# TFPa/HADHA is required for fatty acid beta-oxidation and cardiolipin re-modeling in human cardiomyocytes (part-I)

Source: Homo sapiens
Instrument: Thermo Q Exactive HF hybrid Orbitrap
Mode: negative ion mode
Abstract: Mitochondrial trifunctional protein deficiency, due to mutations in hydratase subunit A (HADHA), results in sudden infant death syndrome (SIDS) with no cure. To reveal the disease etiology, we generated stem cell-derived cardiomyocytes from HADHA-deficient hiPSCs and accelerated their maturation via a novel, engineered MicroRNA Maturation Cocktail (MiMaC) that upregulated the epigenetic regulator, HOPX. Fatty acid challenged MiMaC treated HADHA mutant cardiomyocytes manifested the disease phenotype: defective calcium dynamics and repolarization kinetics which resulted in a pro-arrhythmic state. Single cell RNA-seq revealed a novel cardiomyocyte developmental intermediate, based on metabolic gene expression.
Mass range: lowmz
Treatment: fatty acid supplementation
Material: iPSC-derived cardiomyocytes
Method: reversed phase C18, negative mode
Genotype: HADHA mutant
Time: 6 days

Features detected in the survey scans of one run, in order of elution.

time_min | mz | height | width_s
5.64 | 156.0557 | 1.5e5 | 3
5.64 | 166.0321 | 1.3e5 | 6
5.65 | 212.0209 | 5.5e5 | 8
5.65 | 215.8967 | 1.6e5 | 9
5.65 | 112.9844 | 1.3e5 | 2
5.65 | 211.2300 | 1.3e5 | 4
5.66 | 208.3531 | 1.4e5 | 11
5.66 | 212.0143 | 4.0e5 | 7
5.66 | 744.1410 | 3.0e5 | 4
5.66 | 339.2000 | 1.4e5 | 2
5.66 | 146.0237 | 1.3e5 | 4
5.67 | 788.5831 | 6.4e5 | 5
5.69 | 850.4712 | 1.9e5 | 4
5.69 | 595.8083 | 1.9e5 | 4
5.69 | 627.5331 | 1.7e5 | 4
5.69 | 208.3502 | 1.4e5 | 3
5.70 | 148.8854 | 7.8e5 | 3
5.70 | 145.3815 | 5.3e5 | 3
5.70 | 620.5376 | 4.8e5 | 4
5.70 | 148.8893 | 4.1e5 | 3
5.70 | 854.6281 | 3.8e5 | 7
5.70 | 149.1363 | 3.0e5 | 4
5.70 | 145.3852 | 2.7e5 | 4
5.70 | 187.6362 | 2.5e5 | 7
5.70 | 636.5325 | 2.1e5 | 5
5.70 | 145.6325 | 1.8e5 | 3
5.70 | 149.1400 | 1.7e5 | 3
5.70 | 806.5329 | 1.7e5 | 2
5.70 | 187.6415 | 1.4e5 | 7
5.70 | 187.8873 | 1.3e5 | 7
5.70 | 852.6135 | 7.3e5 | 5
5.70 | 764.5828 | 6.9e5 | 5
5.70 | 304.2466 | 2.4e5 | 14
5.70 | 931.9182 | 2.1e5 | 2
5.71 | 832.6085 | 6.2e5 | 4
5.71 | 441.3947 | 1.9e5 | 4
5.72 | 212.0590 | 3.9e5 | 28
5.73 | 212.0651 | 8.6e5 | 32
5.73 | 208.3536 | 1.6e5 | 12
5.73 | 838.5982 | 1.4e5 | 5
5.74 | 828.6141 | 7.9e5 | 6
5.74 | 814.5980 | 2.4e5 | 6
5.74 | 134.0348 | 2.2e5 | 8
5.74 | 383.1748 | 2.1e5 | 6
5.74 | 754.5389 | 1.9e5 | 3
5.74 | 212.0966 | 1.5e5 | 5
5.74 | 818.5326 | 1.5e5 | 5
5.74 | 473.2825 | 1.3e5 | 13
5.75 | 832.5487 | 3.2e5 | 5
5.75 | 116.0242 | 2.0e5 | 28
5.75 | 131.0352 | 1.2e5 | 3
5.76 | 146.0237 | 1.3e5 | 9
5.77 | 112.9844 | 1.3e5 | 6
5.77 | 123.0552 | 1.3e5 | 6
5.77 | 122.0348 | 1.8e5 | 8
5.77 | 329.1912 | 1.5e5 | 21
5.79 | 212.1291 | 8.0e5 | 7
5.81 | 896.6403 | 7.2e5 | 4
5.81 | 882.6243 | 2.5e5 | 3
5.81 | 215.8998 | 1.5e5 | 7
5.81 | 792.5556 | 5.7e5 | 4
5.81 | 584.5263 | 5.0e5 | 4
5.81 | 854.6293 | 4.7e5 | 5
5.81 | 782.5330 | 4.4e5 | 4
5.81 | 830.6288 | 4.3e5 | 4
5.81 | 101.9325 | 3.1e5 | 5
5.81 | 152.6354 | 3.0e5 | 4
5.81 | 635.5368 | 2.8e5 | 5
5.81 | 149.1315 | 2.4e5 | 4
5.81 | 768.5194 | 2.4e5 | 5
5.81 | 607.5425 | 2.0e5 | 3
5.81 | 142.0400 | 1.7e5 | 8
5.81 | 152.6392 | 1.7e5 | 4
5.81 | 651.5327 | 1.6e5 | 2
5.81 | 816.6147 | 1.6e5 | 4
5.81 | 149.1352 | 1.3e5 | 4
5.81 | 840.6147 | 1.3e5 | 3
5.81 | 574.4984 | 1.2e5 | 5
5.83 | 178.0613 | 1.9e5 | 2
5.84 | 800.4551 | 1.6e5 | 3
5.84 | 552.5280 | 1.4e5 | 2
5.84 | 304.2434 | 1.4e5 | 4
5.84 | 212.0207 | 6.4e5 | 4
5.84 | 175.1322 | 2.8e5 | 5
5.84 | 136.8905 | 1.9e5 | 5
5.84 | 601.5169 | 1.5e5 | 4
5.84 | 743.1400 | 1.3e5 | 4
5.85 | 159.9746 | 3.3e5 | 9
5.85 | 730.5405 | 1.8e5 | 3
5.85 | 175.1370 | 1.5e5 | 5
5.86 | 818.5329 | 1.9e5 | 4
5.86 | 211.2266 | 1.6e5 | 6
5.86 | 269.2123 | 1.3e5 | 4
5.87 | 850.4709 | 5.5e5 | 4
5.87 | 212.0968 | 2.0e5 | 11
5.87 | 750.1611 | 1.8e5 | 4
5.87 | 369.2410 | 1.3e5 | 3
5.87 | 578.4172 | 1.2e5 | 4
5.87 | 187.6362 | 6.3e5 | 4
5.87 | 394.2630 | 4.9e5 | 5
5.87 | 738.5458 | 4.6e5 | 6
5.87 | 832.5488 | 4.1e5 | 5
5.87 | 367.2441 | 3.7e5 | 7
5.87 | 187.6416 | 3.5e5 | 4
5.87 | 101.9325 | 3.1e5 | 5
5.87 | 187.8870 | 3.1e5 | 4
5.87 | 156.9800 | 2.0e5 | 5
5.87 | 750.1766 | 1.8e5 | 3
5.87 | 187.8924 | 1.6e5 | 4
5.88 | 115.9195 | 5.9e5 | 9
5.88 | 139.0059 | 4.0e5 | 7
5.88 | 116.9273 | 3.4e5 | 7
5.88 | 325.1843 | 3.3e5 | 5
5.88 | 311.1689 | 1.8e5 | 5
5.88 | 676.5283 | 1.7e5 | 4
5.88 | 303.2330 | 1.6e5 | 3
5.88 | 1082.8207 | 1.2e5 | 2
5.89 | 813.5418 | 1.6e5 | 5
5.89 | 403.3065 | 1.3e5 | 6
5.90 | 134.8935 | 6.0e5 | 5
5.90 | 764.5608 | 3.1e5 | 4
5.90 | 897.6440 | 2.1e5 | 4
5.90 | 155.0704 | 1.8e5 | 4
5.90 | 826.4713 | 1.8e5 | 2
5.90 | 339.2000 | 1.6e5 | 6
5.90 | 181.6364 | 1.6e5 | 5
5.91 | 819.6516 | 4.2e5 | 4
5.91 | 804.6340 | 4.1e5 | 4
5.91 | 420.3229 | 1.4e5 | 10
5.91 | 699.5211 | 1.3e5 | 3
5.91 | 109.0395 | 3.5e5 | 42
5.92 | 212.1327 | 7.9e5 | 5
5.92 | 843.6613 | 5.0e5 | 5
5.92 | 882.6248 | 1.4e5 | 4
5.92 | 212.0523 | 1.3e5 | 7
5.93 | 803.6297 | 7.2e5 | 4
5.93 | 856.6084 | 6.7e5 | 4
5.93 | 703.5485 | 5.1e5 | 4
5.93 | 829.6457 | 1.6e5 | 3
5.93 | 808.5484 | 1.4e5 | 4
5.93 | 709.5210 | 1.3e5 | 3
5.93 | 802.5758 | 1.2e5 | 4
5.94 | 612.5322 | 4.7e5 | 3
5.94 | 585.5135 | 3.0e5 | 3
5.94 | 212.9277 | 1.7e5 | 4
5.94 | 805.6330 | 1.3e5 | 3
5.94 | 605.4469 | 1.3e5 | 3
5.95 | 212.0556 | 2.2e5 | 26
5.95 | 211.2255 | 1.7e5 | 4
5.95 | 112.9844 | 1.5e5 | 6
5.95 | 888.5960 | 1.5e5 | 4
5.95 | 123.0552 | 1.2e5 | 6
5.95 | 902.6122 | 1.2e5 | 3
5.96 | 212.0153 | 5.6e5 | 5
5.97 | 331.2674 | 1.8e5 | 5
5.97 | 208.3502 | 1.6e5 | 11
5.97 | 215.8994 | 1.5e5 | 4
5.98 | 869.6767 | 9.2e5 | 4
5.98 | 778.5756 | 5.9e5 | 4
5.98 | 106.0398 | 5.1e5 | 39
5.98 | 765.5641 | 1.8e5 | 5
5.98 | 754.5674 | 1.6e5 | 5
5.98 | 823.5824 | 1.3e5 | 3
5.99 | 854.6295 | 2.8e5 | 4
5.99 | 855.6657 | 2.4e5 | 3
5.99 | 915.6150 | 1.3e5 | 2
6.01 | 928.6274 | 1.6e5 | 8
6.01 | 434.3386 | 1.7e5 | 7
6.02 | 738.5453 | 3.9e5 | 5
6.02 | 619.4621 | 2.0e5 | 8
6.02 | 341.1276 | 1.5e5 | 7
6.02 | 606.5476 | 1.4e5 | 4
6.03 | 212.1334 | 7.3e5 | 8
6.03 | 612.5327 | 5.8e5 | 4
6.03 | 192.1389 | 3.6e5 | 4
6.03 | 585.5137 | 3.5e5 | 4
6.03 | 549.5365 | 2.3e5 | 4
6.03 | 139.0059 | 2.2e5 | 7
6.03 | 286.1116 | 2.0e5 | 18
6.03 | 192.1445 | 2.0e5 | 4
6.03 | 192.3898 | 1.8e5 | 4
6.03 | 211.6560 | 1.6e5 | 4
6.03 | 599.4898 | 1.5e5 | 3
6.03 | 868.4816 | 1.4e5 | 2
6.03 | 587.5118 | 1.3e5 | 3
6.04 | 383.1747 | 2.3e5 | 8
6.04 | 211.2290 | 2.2e5 | 5
6.04 | 212.9249 | 2.1e5 | 5
6.04 | 253.2170 | 1.8e5 | 3
6.04 | 822.5801 | 1.7e5 | 7
6.04 | 914.6123 | 1.7e5 | 9
6.04 | 709.5200 | 1.7e5 | 3
6.05 | 771.5650 | 8.4e5 | 5
6.05 | 850.5600 | 2.4e5 | 6
6.05 | 417.3222 | 1.7e5 | 10
6.06 | 873.6436 | 7.5e5 | 7
6.06 | 314.0781 | 7.3e5 | 4
6.06 | 166.0395 | 5.7e5 | 4
6.06 | 141.0001 | 5.6e5 | 37
6.06 | 577.4149 | 3.0e5 | 12
6.06 | 465.3264 | 1.6e5 | 6
6.06 | 836.5440 | 1.6e5 | 6
6.06 | 389.2908 | 1.3e5 | 2
6.07 | 241.0563 | 9.8e5 | 4
6.07 | 212.1307 | 8.4e5 | 9
6.07 | 315.0750 | 5.4e5 | 4
6.07 | 297.0471 | 4.7e5 | 4
6.07 | 225.0249 | 3.6e5 | 3
6.07 | 256.0829 | 1.3e5 | 15
6.07 | 149.0085 | 4.9e5 | 4
6.07 | 224.0269 | 4.4e5 | 4
6.07 | 1099.2737 | 4.4e5 | 4
6.07 | 225.0617 | 3.1e5 | 3
6.10 | 858.6227 | 4.0e5 | 6
6.10 | 661.5058 | 8.6e5 | 4
6.10 | 776.5610 | 6.3e5 | 4
6.10 | 114.9351 | 2.0e5 | 21
6.11 | 800.5435 | 3.3e5 | 3
6.11 | 393.2847 | 2.2e5 | 5
6.11 | 112.9844 | 1.8e5 | 4
6.11 | 582.5472 | 1.7e5 | 3
6.11 | 122.0347 | 1.6e5 | 6
6.11 | 786.5293 | 1.6e5 | 3
6.11 | 331.2674 | 1.5e5 | 3
6.12 | 856.6443 | 3.8e5 | 4
6.12 | 202.9868 | 1.9e5 | 3
6.12 | 146.9648 | 1.4e5 | 2
6.12 | 117.0446 | 1.4e5 | 5
6.12 | 563.3993 | 1.3e5 | 3
6.13 | 626.5087 | 1.2e5 | 4
6.14 | 119.0239 | 2.6e5 | 28
6.14 | 820.5479 | 1.6e5 | 5
6.14 | 211.2304 | 1.3e5 | 2
6.14 | 212.9236 | 1.3e5 | 3
6.14 | 687.5211 | 7.4e5 | 5
6.14 | 603.5142 | 5.8e5 | 5
6.14 | 812.5445 | 2.5e5 | 7
6.14 | 649.5532 | 1.9e5 | 5
6.14 | 269.2124 | 1.6e5 | 6
6.14 | 171.1381 | 1.4e5 | 21
6.16 | 212.0155 | 6.8e5 | 4
6.16 | 625.5056 | 3.0e5 | 9
6.16 | 211.2265 | 1.7e5 | 5
6.16 | 215.8970 | 1.6e5 | 12
6.16 | 602.5104 | 9.8e5 | 5
6.16 | 834.5650 | 2.8e5 | 7
6.16 | 156.1393 | 2.3e5 | 4
6.16 | 152.6354 | 1.9e5 | 4
6.16 | 212.9276 | 1.8e5 | 4
6.16 | 611.4890 | 1.8e5 | 7
6.16 | 311.1688 | 1.5e5 | 10
6.16 | 819.6402 | 1.3e5 | 7
6.16 | 672.4170 | 1.3e5 | 6
6.16 | 704.5507 | 1.3e5 | 3
6.16 | 156.1433 | 1.3e5 | 5
6.16 | 188.1454 | 1.2e5 | 5
6.17 | 134.8935 | 4.8e5 | 7
6.17 | 826.5591 | 4.1e5 | 7
6.17 | 714.5446 | 3.7e5 | 5
6.17 | 507.3749 | 3.3e5 | 16
6.17 | 186.1388 | 3.1e5 | 4
6.17 | 359.1535 | 2.9e5 | 22
6.17 | 844.6076 | 2.5e5 | 6
6.17 | 188.1401 | 2.1e5 | 5
6.17 | 852.4858 | 2.0e5 | 2
6.17 | 136.8906 | 1.7e5 | 4
6.17 | 186.1441 | 1.7e5 | 5
6.17 | 155.0704 | 1.6e5 | 5
6.17 | 294.1794 | 1.6e5 | 7
6.17 | 212.0515 | 1.6e5 | 5
6.17 | 186.3898 | 1.4e5 | 4
6.17 | 604.5178 | 1.4e5 | 3
6.17 | 578.4175 | 1.3e5 | 3
6.17 | 620.4636 | 1.3e5 | 3
6.18 | 115.9195 | 5.2e5 | 11
6.18 | 255.0726 | 1.9e5 | 9
6.18 | 844.4816 | 1.3e5 | 3
6.18 | 341.1277 | 1.3e5 | 2
6.19 | 158.9381 | 1.3e5 | 6
6.20 | 782.5717 | 4.0e5 | 5
6.20 | 405.3041 | 1.6e5 | 3
6.20 | 697.4366 | 1.5e5 | 4
6.20 | 835.5678 | 1.4e5 | 7
6.20 | 304.2486 | 1.4e5 | 3
6.20 | 845.6121 | 1.3e5 | 5
6.20 | 212.0180 | 8.2e5 | 12
6.20 | 325.1842 | 2.4e5 | 15
6.20 | 465.3269 | 1.5e5 | 5
6.20 | 117.0446 | 1.4e5 | 18
6.21 | 898.6561 | 2.1e5 | 6
6.22 | 783.5748 | 2.6e5 | 5
6.22 | 148.0506 | 1.6e5 | 11
6.22 | 208.3527 | 1.6e5 | 11
6.23 | 637.5058 | 6.7e5 | 4
6.23 | 212.1288 | 7.8e5 | 5
6.23 | 857.6774 | 2.5e5 | 4
6.23 | 288.0308 | 2.3e5 | 21
6.23 | 820.5882 | 1.9e5 | 5
6.23 | 166.0321 | 1.4e5 | 13
6.24 | 651.5756 | 1.6e5 | 4
6.24 | 637.5613 | 1.4e5 | 5
6.25 | 211.2267 | 1.6e5 | 3
6.26 | 650.5738 | 3.0e5 | 5
6.26 | 875.6873 | 2.1e5 | 4
6.26 | 626.5268 | 2.1e5 | 3
6.26 | 368.2469 | 1.8e5 | 7
6.26 | 804.6158 | 1.6e5 | 4
6.27 | 755.5768 | 5.7e5 | 7
6.27 | 889.7030 | 4.0e5 | 4
6.27 | 146.9649 | 3.9e5 | 6
6.27 | 636.5579 | 3.4e5 | 5
6.27 | 653.5502 | 3.1e5 | 4
6.27 | 369.2410 | 2.7e5 | 8
6.27 | 805.6215 | 1.4e5 | 5
6.27 | 750.5405 | 1.3e5 | 4
6.27 | 379.2689 | 1.2e5 | 2
6.28 | 794.5716 | 4.4e5 | 5
6.28 | 118.0398 | 4.3e5 | 51
6.28 | 331.2674 | 2.5e5 | 8
6.29 | 212.0863 | 9.2e5 | 100
6.29 | 127.0001 | 8.7e5 | 42
6.29 | 101.9325 | 3.4e5 | 14
6.29 | 212.0139 | 2.8e5 | 2
6.29 | 139.0059 | 3.7e5 | 15
6.29 | 156.9800 | 1.9e5 | 9
6.29 | 856.6447 | 1.7e5 | 3
6.31 | 677.5370 | 6.2e5 | 5
6.31 | 663.5215 | 4.2e5 | 4
6.31 | 795.5750 | 2.9e5 | 5
6.31 | 816.6142 | 2.1e5 | 5
6.31 | 345.1375 | 1.6e5 | 11
6.32 | 394.2630 | 4.7e5 | 11
6.32 | 830.6295 | 4.0e5 | 6
6.32 | 860.5803 | 3.4e5 | 6
6.32 | 846.5645 | 2.2e5 | 5
6.32 | 493.3592 | 2.1e5 | 19
6.32 | 473.2828 | 1.7e5 | 4
6.32 | 171.0665 | 1.6e5 | 7
6.32 | 837.5395 | 1.5e5 | 4
6.33 | 115.9195 | 5.7e5 | 11
6.33 | 134.8935 | 5.3e5 | 3
6.33 | 834.5649 | 5.2e5 | 5
6.33 | 450.3152 | 4.3e5 | 8
6.33 | 507.3752 | 2.0e5 | 7
6.33 | 136.8906 | 1.9e5 | 3
6.33 | 420.3229 | 1.8e5 | 18
6.33 | 294.1794 | 1.7e5 | 4
6.33 | 338.1975 | 1.3e5 | 4
6.33 | 852.4862 | 1.3e5 | 3
6.33 | 137.0345 | 1.2e5 | 2
6.34 | 211.2285 | 2.7e5 | 4
6.34 | 212.9259 | 2.6e5 | 4
6.35 | 821.5518 | 1.6e5 | 4
6.35 | 806.6295 | 9.6e5 | 4
6.35 | 212.0557 | 2.3e5 | 18
6.35 | 810.5202 | 1.8e5 | 5
6.35 | 121.0283 | 1.6e5 | 6
6.35 | 188.1402 | 1.5e5 | 4
6.36 | 212.1318 | 7.8e5 | 3
6.36 | 130.0399 | 3.8e5 | 26
6.37 | 792.6138 | 4.0e5 | 5
6.37 | 820.5485 | 3.1e5 | 5
6.37 | 211.2256 | 1.8e5 | 4
6.38 | 898.6556 | 7.5e5 | 4
6.38 | 155.8933 | 7.2e5 | 5
6.38 | 152.3894 | 7.1e5 | 5
6.38 | 648.5681 | 6.2e5 | 4
6.38 | 152.3934 | 3.7e5 | 5
6.38 | 155.8974 | 3.5e5 | 5
6.38 | 884.6397 | 3.3e5 | 4
6.38 | 156.1441 | 3.0e5 | 5
6.38 | 152.6402 | 2.8e5 | 5
6.38 | 655.5637 | 2.0e5 | 4
6.38 | 171.0665 | 2.0e5 | 2
6.38 | 178.0613 | 2.0e5 | 10
6.38 | 1192.7957 | 1.6e5 | 3
6.38 | 127.0001 | 1.0e6 | 15
6.38 | 212.1291 | 7.0e5 | 4
6.38 | 766.5767 | 3.9e5 | 4
6.38 | 664.5638 | 2.9e5 | 6
6.38 | 156.1481 | 1.9e5 | 4
6.38 | 637.5526 | 1.9e5 | 4
6.38 | 639.5685 | 1.8e5 | 3
6.38 | 152.6440 | 1.6e5 | 5
6.38 | 647.5849 | 1.4e5 | 4
6.39 | 212.0159 | 7.1e5 | 4
6.39 | 188.9709 | 1.5e5 | 3
6.40 | 122.0348 | 2.2e5 | 17
6.40 | 681.4882 | 2.2e5 | 2
6.40 | 149.8825 | 1.2e5 | 4
6.40 | 199.1699 | 1.2e5 | 4
6.41 | 529.4627 | 8.1e5 | 5
6.41 | 114.9350 | 2.1e5 | 4
6.41 | 198.0587 | 1.8e5 | 41
6.41 | 678.5408 | 1.7e5 | 4
6.41 | 156.6371 | 1.5e5 | 4
6.41 | 721.5419 | 3.0e5 | 5
6.41 | 215.8978 | 1.8e5 | 9
6.41 | 633.5712 | 1.3e5 | 3
6.44 | 784.5481 | 2.9e5 | 3
